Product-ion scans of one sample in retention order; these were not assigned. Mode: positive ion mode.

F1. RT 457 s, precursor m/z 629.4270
#1 [135.0480]=9
#2 [140.0713]=10
#3 [141.1631]=10
#4 [256.2346]=10
#5 [257.2454]=9
#6 [282.2454]=15
#7 [288.9209]=13
#8 [340.2542]=9
#9 [367.1520]=9
#10 [371.2285]=9
#11 [452.4262]=9
#12 [495.8878]=10
#13 [541.3702]=9
#14 [551.4460]=21
#15 [553.4540]=9
#16 [554.5079]=11
#17 [559.4540]=11
#18 [585.8813]=10
#19 [591.6185]=10
#20 [603.8122]=9
#21 [608.4194]=9
#22 [613.4731]=12
#23 [626.2646]=9
#24 [626.4745]=14
#25 [627.3805]=16
#26 [627.4002]=21
#27 [627.4202]=15
#28 [629.4233]=999

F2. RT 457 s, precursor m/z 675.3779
#1 [141.0695]=21
#2 [160.1256]=21
#3 [181.1192]=18
#4 [185.1538]=21
#5 [205.0067]=20
#6 [207.1753]=18
#7 [223.0941]=23
#8 [235.2016]=21
#9 [291.2293]=21
#10 [342.8629]=19
#11 [410.2719]=18
#12 [423.3391]=18
#13 [428.2489]=18
#14 [440.1283]=19
#15 [511.3898]=31
#16 [532.3547]=19
#17 [543.2791]=18
#18 [552.3962]=18
#19 [555.4216]=38
#20 [555.4280]=43
#21 [558.4283]=19
#22 [595.4180]=22
#23 [630.4705]=19
#24 [657.4049]=18
#25 [671.3777]=23
#26 [673.4450]=187
#27 [673.5317]=20
#28 [675.3724]=999

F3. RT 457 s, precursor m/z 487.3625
#1 [176.9939]=46
#2 [203.0111]=47
#3 [262.1134]=47
#4 [263.2295]=50
#5 [285.2721]=42
#6 [305.1441]=45
#7 [310.3078]=99
#8 [315.1720]=47
#9 [321.1467]=45
#10 [343.3016]=55
#11 [344.1946]=50
#12 [350.8843]=44
#13 [361.3403]=45
#14 [364.0277]=47
#15 [419.2744]=46
#16 [425.3350]=62
#17 [438.2013]=46
#18 [445.8168]=56
#19 [452.2907]=56
#20 [453.2394]=44
#21 [461.3429]=51
#22 [471.3324]=46
#23 [484.5453]=46
#24 [485.1121]=119
#25 [485.2833]=68
#26 [485.3340]=73
#27 [485.7942]=84
#28 [487.3601]=999

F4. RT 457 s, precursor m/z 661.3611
#1 [133.0823]=33
#2 [149.1362]=30
#3 [155.9448]=30
#4 [177.1104]=31
#5 [191.1268]=35
#6 [227.1977]=35
#7 [239.0866]=35
#8 [247.2032]=36
#9 [249.0404]=33
#10 [253.1385]=30
#11 [279.1635]=30
#12 [362.1390]=32
#13 [374.3643]=33
#14 [391.2874]=32
#15 [423.1794]=34
#16 [461.2147]=31
#17 [464.3445]=35
#18 [481.4059]=33
#19 [486.2906]=36
#20 [540.8748]=35
#21 [541.4057]=74
#22 [543.4375]=40
#23 [564.2519]=39
#24 [567.8033]=33
#25 [573.0130]=30
#26 [658.4936]=54
#27 [659.4249]=39
#28 [661.3552]=999

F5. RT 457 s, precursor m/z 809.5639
#1 [133.0915]=31
#2 [158.9617]=27
#3 [237.1469]=24
#4 [256.1734]=29
#5 [337.2658]=23
#6 [345.2034]=24
#7 [351.1901]=33
#8 [359.1644]=30
#9 [388.0265]=23
#10 [427.0944]=23
#11 [441.2898]=25
#12 [442.3672]=27
#13 [446.2666]=32
#14 [486.2774]=24
#15 [605.2656]=34
#16 [627.3409]=24
#17 [652.8798]=25
#18 [657.4391]=24
#19 [675.3721]=45
#20 [756.4744]=24
#21 [757.9312]=29
#22 [766.7236]=24
#23 [793.5729]=25
#24 [805.6035]=47
#25 [806.6099]=23
#26 [807.5289]=29
#27 [807.6410]=24
#28 [809.5575]=999

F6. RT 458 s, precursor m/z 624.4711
#1 [95.0866]=211
#2 [158.9742]=293
#3 [165.1639]=220
#4 [206.0453]=177
#5 [255.2274]=500
#6 [281.2461]=999
#7 [282.2487]=439
#8 [291.1614]=177
#9 [298.8012]=194
#10 [313.0204]=224
#11 [323.1257]=181
#12 [376.3038]=181
#13 [383.3127]=190
#14 [385.2635]=245
#15 [423.3405]=336
#16 [492.9140]=245
#17 [495.5023]=237
#18 [519.2341]=228
#19 [543.2861]=241
#20 [546.3831]=194
#21 [547.3232]=233
#22 [560.4290]=198
#23 [565.2855]=211
#24 [607.4266]=439
#25 [608.5360]=185
#26 [620.4337]=215
#27 [621.4523]=379
#28 [622.6985]=185

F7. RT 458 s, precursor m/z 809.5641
#1 [155.0702]=36
#2 [177.1314]=23
#3 [223.0880]=27
#4 [226.9512]=22
#5 [247.1153]=24
#6 [255.0506]=21
#7 [259.1090]=24
#8 [269.1423]=23
#9 [275.1936]=21
#10 [323.1397]=27
#11 [344.1647]=25
#12 [345.1586]=22
#13 [347.1754]=33
#14 [399.1647]=23
#15 [451.2411]=21
#16 [469.9491]=24
#17 [485.0882]=21
#18 [552.7606]=24
#19 [585.2642]=22
#20 [611.2633]=26
#21 [729.4475]=22
#22 [731.2817]=27
#23 [777.4958]=24
#24 [782.0253]=22
#25 [792.4512]=24
#26 [805.5875]=28
#27 [806.5103]=37
#28 [809.5594]=999

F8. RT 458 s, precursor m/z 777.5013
#1 [129.0538]=57
#2 [133.0845]=54
#3 [158.9590]=57
#4 [161.0562]=54
#5 [189.0877]=70
#6 [198.0954]=59
#7 [225.1170]=49
#8 [257.1776]=70
#9 [260.9287]=59
#10 [265.9714]=51
#11 [350.1834]=49
#12 [471.1752]=50
#13 [473.8619]=51
#14 [535.4169]=59
#15 [556.2944]=59
#16 [593.7740]=51
#17 [609.9010]=54
#18 [661.3380]=49
#19 [674.8573]=55
#20 [697.5358]=52
#21 [731.8846]=50
#22 [756.4900]=52
#23 [773.5724]=90
#24 [774.4963]=64
#25 [774.5445]=99
#26 [775.4232]=57
#27 [775.5071]=50
#28 [777.4953]=999

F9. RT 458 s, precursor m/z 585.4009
#1 [114.1369]=32
#2 [117.0900]=32
#3 [127.1413]=36
#4 [213.1911]=31
#5 [227.1252]=33
#6 [256.2328]=35
#7 [281.2521]=31
#8 [321.0216]=34
#9 [331.1788]=35
#10 [360.7953]=39
#11 [379.9181]=36
#12 [390.1146]=36
#13 [393.2539]=42
#14 [411.3041]=37
#15 [416.7510]=33
#16 [424.3565]=35
#17 [473.8446]=32
#18 [500.1690]=43
#19 [503.2450]=34
#20 [515.0560]=34
#21 [543.2912]=69
#22 [567.4328]=38
#23 [575.2252]=38
#24 [582.8448]=36
#25 [583.2909]=35
#26 [583.3665]=58
#27 [583.7485]=42
#28 [585.3960]=999

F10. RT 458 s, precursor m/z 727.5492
#1 [95.0865]=35
#2 [147.1182]=34
#3 [226.9503]=69
#4 [242.2122]=31
#5 [261.1297]=59
#6 [263.1743]=44
#7 [289.1304]=32
#8 [293.1001]=32
#9 [317.1074]=37
#10 [347.2213]=37
#11 [349.1451]=33
#12 [363.1165]=35
#13 [397.2424]=36
#14 [418.3289]=35
#15 [459.2928]=32
#16 [492.7809]=39
#17 [527.7810]=33
#18 [543.2838]=38
#19 [590.2679]=43
#20 [617.3159]=32
#21 [631.4874]=36
#22 [661.3555]=128
#23 [661.4443]=42
#24 [662.3536]=57
#25 [664.8230]=33
#26 [725.3894]=53
#27 [725.4777]=157
#28 [727.5396]=999

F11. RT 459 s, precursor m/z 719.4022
#1 [133.0868]=77
#2 [203.1810]=68
#3 [204.1723]=58
#4 [207.0548]=68
#5 [242.9469]=58
#6 [292.0992]=58
#7 [329.2035]=58
#8 [421.3508]=62
#9 [562.2721]=58
#10 [563.6983]=68
#11 [585.4857]=63
#12 [599.4668]=134
#13 [600.4590]=94
#14 [618.4489]=70
#15 [640.1165]=68
#16 [647.2087]=59
#17 [652.4062]=63
#18 [685.8942]=69
#19 [688.6387]=59
#20 [688.8268]=75
#21 [700.3771]=68
#22 [705.4930]=68
#23 [717.3841]=61
#24 [717.4692]=367
#25 [717.5398]=80
#26 [717.6322]=75
#27 [717.6962]=80
#28 [719.3972]=999

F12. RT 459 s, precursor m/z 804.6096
#1 [155.0712]=742
#2 [165.0845]=613
#3 [173.0756]=599
#4 [226.9493]=899
#5 [242.1564]=670
#6 [251.0764]=571
#7 [257.7492]=670
#8 [258.1072]=571
#9 [259.1118]=628
#10 [281.9535]=585
#11 [324.2354]=599
#12 [365.2358]=628
#13 [369.2406]=585
#14 [381.2032]=585
#15 [409.1917]=585
#16 [442.0590]=571
#17 [465.3696]=814
#18 [531.3856]=642
#19 [539.1814]=599
#20 [543.2778]=999
#21 [544.2910]=699
#22 [584.3160]=642
#23 [598.7506]=628
#24 [607.3527]=613
#25 [622.9115]=585
#26 [719.3233]=670
#27 [759.2076]=613
#28 [788.5749]=914

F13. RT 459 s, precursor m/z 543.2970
#1 [142.9075]=14
#2 [142.9382]=67
#3 [168.0076]=15
#4 [177.1170]=15
#5 [256.2626]=16
#6 [270.2473]=18
#7 [271.1380]=16
#8 [274.9134]=15
#9 [323.2260]=16
#10 [336.9407]=17
#11 [355.6539]=15
#12 [362.1808]=17
#13 [365.3022]=60
#14 [366.2031]=15
#15 [396.0181]=15
#16 [401.2834]=15
#17 [423.3421]=272
#18 [424.3445]=80
#19 [425.3446]=16
#20 [444.4564]=16
#21 [463.3463]=15
#22 [464.4347]=15
#23 [498.5033]=19
#24 [523.4235]=17
#25 [541.2628]=19
#26 [541.2909]=30
#27 [541.3764]=59
#28 [543.2949]=999

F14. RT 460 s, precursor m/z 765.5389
#1 [178.1157]=24
#2 [234.1284]=18
#3 [241.1111]=22
#4 [249.1849]=23
#5 [260.0296]=21
#6 [292.2322]=18
#7 [305.9896]=22
#8 [317.2177]=19
#9 [341.1698]=20
#10 [345.1546]=24
#11 [373.2638]=18
#12 [377.9581]=18
#13 [388.8582]=20
#14 [428.1975]=21
#15 [442.3232]=20
#16 [543.2870]=35
#17 [617.2920]=19
#18 [626.3744]=23
#19 [677.3525]=27
#20 [679.6337]=20
#21 [679.9191]=20
#22 [692.4471]=20
#23 [761.4993]=29
#24 [761.5753]=34
#25 [762.4911]=29
#26 [762.5741]=31
#27 [763.4207]=22
#28 [765.5314]=999

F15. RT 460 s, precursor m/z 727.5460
#1 [173.0811]=43
#2 [183.1041]=36
#3 [198.0452]=34
#4 [207.1152]=41
#5 [217.1026]=53
#6 [283.3358]=34
#7 [317.1362]=33
#8 [331.1134]=35
#9 [359.1758]=44
#10 [426.1120]=35
#11 [497.2495]=36
#12 [543.2928]=55
#13 [563.3210]=37
#14 [602.1653]=38
#15 [644.4602]=47
#16 [647.4795]=39
#17 [661.3569]=95
#18 [662.3629]=59
#19 [663.4544]=50
#20 [665.5168]=39
#21 [712.4973]=38
#22 [714.9165]=35
#23 [723.3547]=37
#24 [723.5009]=47
#25 [724.5520]=41
#26 [725.3581]=34
#27 [725.4816]=82
#28 [727.5406]=999

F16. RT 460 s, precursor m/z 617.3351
#1 [142.9456]=53
#2 [143.0360]=56
#3 [156.9880]=59
#4 [225.1471]=47
#5 [227.2292]=129
#6 [237.1715]=52
#7 [286.2714]=86
#8 [312.1478]=46
#9 [328.9260]=52
#10 [330.2231]=48
#11 [361.7718]=49
#12 [374.2877]=46
#13 [375.7443]=47
#14 [415.2374]=47
#15 [423.3611]=76
#16 [470.6537]=48
#17 [479.4200]=48
#18 [483.4114]=53
#19 [497.3775]=161
#20 [498.3752]=76
#21 [499.3821]=83
#22 [537.4322]=73
#23 [543.2936]=155
#24 [557.3801]=48
#25 [614.4489]=100
#26 [615.4200]=94
#27 [615.4983]=47
#28 [617.3303]=999

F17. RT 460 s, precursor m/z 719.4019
#1 [129.0517]=26
#2 [173.0942]=27
#3 [214.1777]=29
#4 [221.1098]=29
#5 [256.1957]=32
#6 [307.2512]=26
#7 [359.1984]=27
#8 [375.1851]=30
#9 [379.3640]=29
#10 [395.1908]=38
#11 [418.2033]=27
#12 [420.8817]=28
#13 [431.3457]=30
#14 [463.4401]=28
#15 [493.3163]=30
#16 [543.2964]=36
#17 [587.3710]=34
#18 [592.3546]=33
#19 [609.8870]=36
#20 [619.4399]=54
#21 [619.5984]=27
#22 [661.8661]=28
#23 [699.8830]=32
#24 [715.4160]=28
#25 [717.3889]=37
#26 [717.4722]=255
#27 [717.5548]=28
#28 [719.3967]=999

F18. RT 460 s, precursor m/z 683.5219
#1 [156.0717]=21
#2 [161.0791]=19
#3 [177.0892]=24
#4 [177.1661]=18
#5 [191.0553]=18
#6 [195.1124]=17
#7 [199.1595]=19
#8 [217.1051]=61
#9 [259.1157]=19
#10 [291.0664]=21
#11 [362.1315]=20
#12 [374.1526]=23
#13 [374.2939]=23
#14 [402.3106]=29
#15 [415.2806]=18
#16 [456.9716]=19
#17 [487.3929]=25
#18 [544.2963]=37
#19 [544.3288]=23
#20 [603.3771]=19
#21 [603.4404]=125
#22 [604.4405]=69
#23 [605.4462]=35
#24 [675.1839]=19
#25 [681.2379]=20
#26 [681.4512]=73
#27 [681.5117]=30
#28 [683.5182]=999

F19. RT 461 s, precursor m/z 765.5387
#1 [117.0899]=8
#2 [131.0855]=8
#3 [173.0811]=8
#4 [226.9485]=8
#5 [358.3163]=10
#6 [402.3247]=8
#7 [443.2194]=8
#8 [495.9322]=8
#9 [518.2415]=8
#10 [543.2819]=11
#11 [586.8212]=8
#12 [631.4218]=8
#13 [655.4301]=8
#14 [661.3521]=8
#15 [691.5099]=9
#16 [698.4988]=10
#17 [729.4484]=8
#18 [750.5904]=9
#19 [752.4782]=9
#20 [761.5077]=11
#21 [761.5826]=30
#22 [761.6564]=15
#23 [762.4913]=10
#24 [762.5840]=19
#25 [763.2325]=12
#26 [763.4205]=23
#27 [763.5400]=8
#28 [765.5319]=999

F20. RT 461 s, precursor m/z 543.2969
#1 [97.1001]=21
#2 [132.9882]=22
#3 [142.9371]=69
#4 [178.1184]=23
#5 [252.2291]=21
#6 [270.9742]=33
#7 [279.0006]=25
#8 [310.3079]=23
#9 [328.2080]=21
#10 [365.3001]=73
#11 [366.3083]=64
#12 [367.2878]=21
#13 [367.3427]=28
#14 [381.3038]=30
#15 [382.3033]=23
#16 [383.3011]=20
#17 [393.2544]=22
#18 [411.0544]=24
#19 [423.3434]=400
#20 [424.3454]=154
#21 [425.3572]=22
#22 [437.0938]=21
#23 [439.1977]=23
#24 [523.4286]=23
#25 [540.3103]=24
#26 [541.3156]=23
#27 [541.3713]=185
#28 [543.2930]=999

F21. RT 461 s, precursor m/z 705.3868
#1 [133.0770]=21
#2 [135.1128]=20
#3 [248.0896]=24
#4 [266.1048]=25
#5 [298.2751]=19
#6 [314.2658]=34
#7 [342.2220]=18
#8 [402.3446]=20
#9 [418.3217]=18
#10 [449.3580]=22
#11 [505.3866]=18
#12 [533.4161]=18
#13 [543.3170]=18
#14 [557.2344]=19
#15 [557.6573]=20
#16 [585.4233]=42
#17 [586.4344]=21
#18 [604.4500]=26
#19 [610.5441]=18
#20 [618.3386]=20
#21 [635.9145]=22
#22 [662.3730]=18
#23 [700.8258]=19
#24 [701.4468]=26
#25 [702.4337]=37
#26 [703.1038]=23
#27 [703.4349]=29
#28 [705.3826]=999

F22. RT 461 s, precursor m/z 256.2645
#1 [125.1141]=50
#2 [133.0984]=50
#3 [135.0804]=44
#4 [152.0475]=47
#5 [176.1502]=44
#6 [180.9157]=55
#7 [183.9048]=44
#8 [213.1826]=53
#9 [214.9152]=44
#10 [223.0109]=47
#11 [239.1587]=42
#12 [256.2617]=999

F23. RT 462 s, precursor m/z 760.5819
#1 [133.0869]=122
#2 [134.0876]=106
#3 [155.0762]=104
#4 [179.1372]=109
#5 [198.2273]=106
#6 [221.9422]=125
#7 [226.1217]=114
#8 [268.0498]=114
#9 [285.2856]=135
#10 [353.2221]=135
#11 [355.1511]=117
#12 [441.3609]=130
#13 [445.3673]=112
#14 [474.2872]=138
#15 [547.3186]=109
#16 [558.4377]=109
#17 [644.3642]=109
#18 [652.2291]=119
#19 [661.4762]=241
#20 [667.8087]=106
#21 [706.3849]=109
#22 [743.5545]=278
#23 [750.9121]=114
#24 [756.5377]=138
#25 [757.4739]=205
#26 [757.6331]=119
#27 [758.4649]=106
#28 [760.5717]=999

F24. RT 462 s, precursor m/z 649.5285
#1 [111.9026]=47
#2 [195.0040]=49
#3 [219.1815]=49
#4 [265.1608]=60
#5 [280.3020]=81
#6 [285.1108]=45
#7 [305.3180]=75
#8 [330.1616]=60
#9 [359.3774]=54
#10 [373.3769]=49
#11 [407.4216]=64
#12 [415.4288]=200
#13 [416.4320]=90
#14 [433.4351]=259
#15 [434.4464]=97
#16 [451.4533]=266
#17 [452.4497]=103
#18 [467.0977]=47
#19 [469.4581]=187
#20 [470.4609]=117
#21 [487.4716]=999
#22 [488.4755]=480
#23 [489.4725]=90
#24 [543.2860]=67
#25 [573.4296]=52
#26 [647.3457]=54
#27 [647.4329]=533
#28 [649.5209]=95

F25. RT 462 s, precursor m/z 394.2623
#1 [95.0828]=69
#2 [145.1000]=67
#3 [161.1372]=63
#4 [166.0861]=57
#5 [200.0867]=57
#6 [211.1880]=56
#7 [244.1243]=80
#8 [267.2416]=53
#9 [281.2291]=59
#10 [301.2109]=67
#11 [321.1147]=53
#12 [332.6653]=65
#13 [343.2574]=70
#14 [347.2440]=53
#15 [347.6780]=111
#16 [379.2942]=52
#17 [391.7600]=116
#18 [392.2959]=59
#19 [394.2597]=999

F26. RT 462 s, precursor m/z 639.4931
#1 [152.1001]=23
#2 [159.1173]=24
#3 [173.0827]=45
#4 [236.2008]=29
#5 [238.1472]=30
#6 [255.2325]=39
#7 [270.2440]=23
#8 [288.9175]=24
#9 [293.2368]=28
#10 [423.2573]=22
#11 [441.3568]=26
#12 [457.7377]=28
#13 [502.3397]=24
#14 [536.2238]=26
#15 [539.3438]=21
#16 [544.2731]=25
#17 [557.2673]=22
#18 [559.3411]=31
#19 [559.4163]=465
#20 [560.4211]=124
#21 [608.2857]=26
#22 [625.6672]=22
#23 [636.3695]=30
#24 [636.8483]=32
#25 [637.3005]=31
#26 [637.4230]=76
#27 [637.5027]=26
#28 [639.4893]=999

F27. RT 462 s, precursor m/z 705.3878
#1 [169.1366]=13
#2 [191.9722]=16
#3 [221.1421]=12
#4 [236.1577]=14
#5 [269.1194]=13
#6 [284.1341]=15
#7 [285.2744]=20
#8 [323.2076]=15
#9 [396.8934]=13
#10 [402.3202]=12
#11 [501.9554]=12
#12 [541.3943]=12
#13 [585.4346]=92
#14 [585.5338]=14
#15 [603.4512]=12
#16 [604.4368]=12
#17 [605.2795]=12
#18 [614.2192]=12
#19 [625.4244]=15
#20 [625.4951]=13
#21 [687.6414]=15
#22 [690.6614]=14
#23 [702.4348]=13
#24 [702.4765]=12
#25 [703.4256]=22
#26 [703.4669]=23
#27 [703.5033]=14
#28 [705.3813]=999

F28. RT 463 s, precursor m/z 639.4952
#1 [113.0613]=15
#2 [123.0786]=15
#3 [170.1139]=30
#4 [173.0726]=15
#5 [179.0730]=17
#6 [189.1643]=16
#7 [212.9964]=17
#8 [238.1714]=17
#9 [247.1091]=18
#10 [269.2467]=31
#11 [270.2404]=20
#12 [274.1545]=16
#13 [344.7446]=15
#14 [370.2445]=21
#15 [393.1750]=14
#16 [397.1710]=15
#17 [399.2919]=18
#18 [423.2526]=16
#19 [423.3425]=24
#20 [516.3730]=17
#21 [537.2714]=20
#22 [546.2335]=19
#23 [559.4152]=149
#24 [560.4226]=106
#25 [561.4388]=38
#26 [597.4575]=25
#27 [637.4285]=74
#28 [639.4896]=999

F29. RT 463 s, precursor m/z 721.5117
#1 [135.1127]=12
#2 [177.1102]=12
#3 [199.2062]=10
#4 [243.1299]=11
#5 [257.2464]=10
#6 [267.1704]=10
#7 [296.1850]=12
#8 [319.1130]=10
#9 [356.9081]=10
#10 [391.1924]=10
#11 [492.8117]=10
#12 [507.3565]=11
#13 [525.2418]=11
#14 [540.0782]=11
#15 [541.5455]=11
#16 [599.4449]=32
#17 [600.4478]=10
#18 [627.5047]=13
#19 [643.5199]=10
#20 [655.3375]=13
#21 [717.0457]=11
#22 [717.4188]=12
#23 [717.4623]=12
#24 [717.5516]=14
#25 [718.4411]=16
#26 [718.8919]=10
#27 [719.3964]=453
#28 [721.5059]=999

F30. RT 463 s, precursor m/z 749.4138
#1 [185.0940]=21
#2 [207.1350]=21
#3 [226.9482]=19
#4 [239.0876]=22
#5 [257.0371]=24
#6 [309.2285]=22
#7 [311.2126]=27
#8 [316.9018]=23
#9 [325.2791]=22
#10 [329.1710]=22
#11 [349.1785]=22
#12 [360.2322]=21
#13 [430.3350]=21
#14 [431.3740]=21
#15 [462.2277]=20
#16 [544.2863]=21
#17 [548.8882]=24
#18 [565.2729]=21
#19 [566.5086]=23
#20 [581.2601]=24
#21 [629.4559]=37
#22 [645.3792]=21
#23 [649.4733]=30
#24 [657.2394]=24
#25 [679.4096]=24
#26 [747.3529]=20
#27 [747.4926]=19
#28 [749.4077]=999

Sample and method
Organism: Cyanobacteria
Mass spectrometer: maXis
Preparation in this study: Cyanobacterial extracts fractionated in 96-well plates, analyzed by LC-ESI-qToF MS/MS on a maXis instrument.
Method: LC-ESI-qToF MS/MS, maXis
Study: Cyanobacteria
